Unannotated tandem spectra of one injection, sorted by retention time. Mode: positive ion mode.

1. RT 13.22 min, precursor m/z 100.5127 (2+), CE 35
strong (>30%): 60.044 55.054 43.018
medium (5-30%): 72.080 59.060 44.013 42.034
weak (<5%): 72.044 58.933 44.049

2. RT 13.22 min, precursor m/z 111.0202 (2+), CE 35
strong (>30%): 116.962 100.011 88.503 42.034
medium (5-30%): 157.988 134.972 97.508 75.935
weak (<5%): 89.005 58.932

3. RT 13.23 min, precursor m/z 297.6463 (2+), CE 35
strong (>30%): 463.786 256.024 240.100 219.624 217.938 184.073 178.289 141.005 112.024 95.085

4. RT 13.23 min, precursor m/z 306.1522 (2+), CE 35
strong (>30%): 260.884 259.886 241.876 197.886 178.284 84.959
medium (5-30%): 242.875 182.903 178.293 117.875

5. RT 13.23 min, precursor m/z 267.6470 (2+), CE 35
strong (>30%): 245.229 178.291 154.967 93.036 91.057 77.041 75.026 73.047 61.010
medium (5-30%): 105.073

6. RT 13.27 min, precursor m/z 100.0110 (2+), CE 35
strong (>30%): 72.081 55.054 43.018
medium (5-30%): 72.044 58.065 58.028 56.049 44.049 44.013 42.034

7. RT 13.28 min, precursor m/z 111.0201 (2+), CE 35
strong (>30%): 116.962 100.011 88.503 42.034
medium (5-30%): 157.988 134.972 97.508 75.935
weak (<5%): 93.946 58.932

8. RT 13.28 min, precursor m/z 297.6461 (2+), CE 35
strong (>30%): 259.000 256.263 251.925 250.936 240.099 233.913 233.900 178.291 95.406 92.864

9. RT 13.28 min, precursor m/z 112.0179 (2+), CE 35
strong (>30%): 134.972 116.962 100.011 97.508 88.503 42.034
medium (5-30%): 157.988 75.935 58.932
weak (<5%): 100.513

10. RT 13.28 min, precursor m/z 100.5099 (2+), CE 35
strong (>30%): 60.044 43.018
medium (5-30%): 178.285 72.081 59.060 58.028 55.054 42.034
weak (<5%): 56.049 44.013

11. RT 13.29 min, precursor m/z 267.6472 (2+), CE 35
strong (>30%): 245.229 93.036 91.057 77.041 75.026 73.047 61.010
medium (5-30%): 220.906 202.895 123.080

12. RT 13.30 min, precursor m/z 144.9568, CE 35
strong (>30%): 122.019 78.997 62.929
medium (5-30%): 121.966 104.008 103.955 99.003 97.007 81.014 60.986

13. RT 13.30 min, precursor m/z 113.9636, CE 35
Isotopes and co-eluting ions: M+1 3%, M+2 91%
strong (>30%): 80.034 71.029
medium (5-30%): 100.024 91.001 82.013 58.998 42.034 40.987
weak (<5%): 94.045 80.931

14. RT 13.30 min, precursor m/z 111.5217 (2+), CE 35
strong (>30%): 116.962 100.011 88.503 42.034
medium (5-30%): 157.988 134.972 111.519 97.508 75.935
weak (<5%): 58.932

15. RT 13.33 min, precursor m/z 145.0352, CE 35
strong (>30%): 122.019 78.997 62.929
medium (5-30%): 121.966 104.008 103.955 99.003 97.007 60.986
weak (<5%): 81.014

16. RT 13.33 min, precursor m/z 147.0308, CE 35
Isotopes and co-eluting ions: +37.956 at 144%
strong (>30%): 124.015 78.997 64.927 60.986 42.034
medium (5-30%): 123.964 105.953 99.003 97.007 80.992

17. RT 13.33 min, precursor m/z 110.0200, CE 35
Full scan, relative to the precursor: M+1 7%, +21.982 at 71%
strong (>30%): 87.004 72.937 42.034
medium (5-30%): 96.009 90.947 71.940 55.934
weak (<5%): 99.948 98.013 74.997

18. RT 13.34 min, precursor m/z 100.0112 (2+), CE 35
strong (>30%): 72.080 55.054 43.018
medium (5-30%): 178.288 72.044 58.028 56.049 55.018 44.049 44.013

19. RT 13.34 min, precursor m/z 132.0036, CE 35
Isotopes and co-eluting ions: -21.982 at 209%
strong (>30%): 116.962 115.964 89.002 88.004 42.034
medium (5-30%): 117.959 116.971 100.011 78.999 57.935

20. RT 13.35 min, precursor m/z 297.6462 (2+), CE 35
strong (>30%): 256.263 256.003 251.924 233.913 233.900 171.874 149.628 149.618 149.608 149.598

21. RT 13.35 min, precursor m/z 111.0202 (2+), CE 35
strong (>30%): 134.972 116.962 100.011 97.508 88.503 42.034
medium (5-30%): 157.988 113.963 75.935
weak (<5%): 93.946

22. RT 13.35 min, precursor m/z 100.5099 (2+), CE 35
strong (>30%): 60.044 43.018
medium (5-30%): 72.080 59.060 55.054 44.013 42.034
weak (<5%): 72.044 58.029 44.049

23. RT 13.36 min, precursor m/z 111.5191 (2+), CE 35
strong (>30%): 134.972 116.962 100.011 97.508 88.503 42.034
medium (5-30%): 157.988 111.519 75.935
weak (<5%): 115.964

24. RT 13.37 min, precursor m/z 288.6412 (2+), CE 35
strong (>30%): 288.641 256.003 240.099 224.927 184.073 157.537 149.620 149.610 104.107 86.096

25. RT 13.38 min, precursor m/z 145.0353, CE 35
strong (>30%): 122.019 78.997 62.929
medium (5-30%): 121.966 104.008 103.955 99.003 97.007 60.986
weak (<5%): 80.992

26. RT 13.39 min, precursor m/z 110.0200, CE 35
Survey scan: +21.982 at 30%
strong (>30%): 87.004 72.937 42.034
medium (5-30%): 96.009 90.947 55.934
weak (<5%): 110.020 99.948 71.940

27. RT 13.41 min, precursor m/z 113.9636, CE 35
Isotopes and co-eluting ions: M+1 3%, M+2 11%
strong (>30%): 80.034 71.029
medium (5-30%): 100.024 91.001 82.013 72.937 58.998 42.034 40.987
weak (<5%): 94.045

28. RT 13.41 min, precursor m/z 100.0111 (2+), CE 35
strong (>30%): 72.080 55.054 44.013 43.018
medium (5-30%): 178.288 72.044 58.065 58.028 55.018 44.049

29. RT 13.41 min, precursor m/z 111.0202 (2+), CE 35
strong (>30%): 134.972 116.962 100.011 97.508 88.503 42.034
medium (5-30%): 157.988 131.974 113.963 75.935

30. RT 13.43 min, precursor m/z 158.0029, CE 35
strong (>30%): 78.997 75.935
medium (5-30%): 134.972 125.002 116.962 106.992 97.007 93.946 74.937 60.986

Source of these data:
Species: Homo sapiens
MS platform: Thermo Orbitrap Fusion Lumos Tribrid
Treatment: CD19 CAR T cell therapy
Material: bone marrow serum
Time: day 28 after CAR T infusion
Clinical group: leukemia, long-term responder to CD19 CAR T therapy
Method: reversed-phase positive
Sample: sample source: Bone marrow serum
Project: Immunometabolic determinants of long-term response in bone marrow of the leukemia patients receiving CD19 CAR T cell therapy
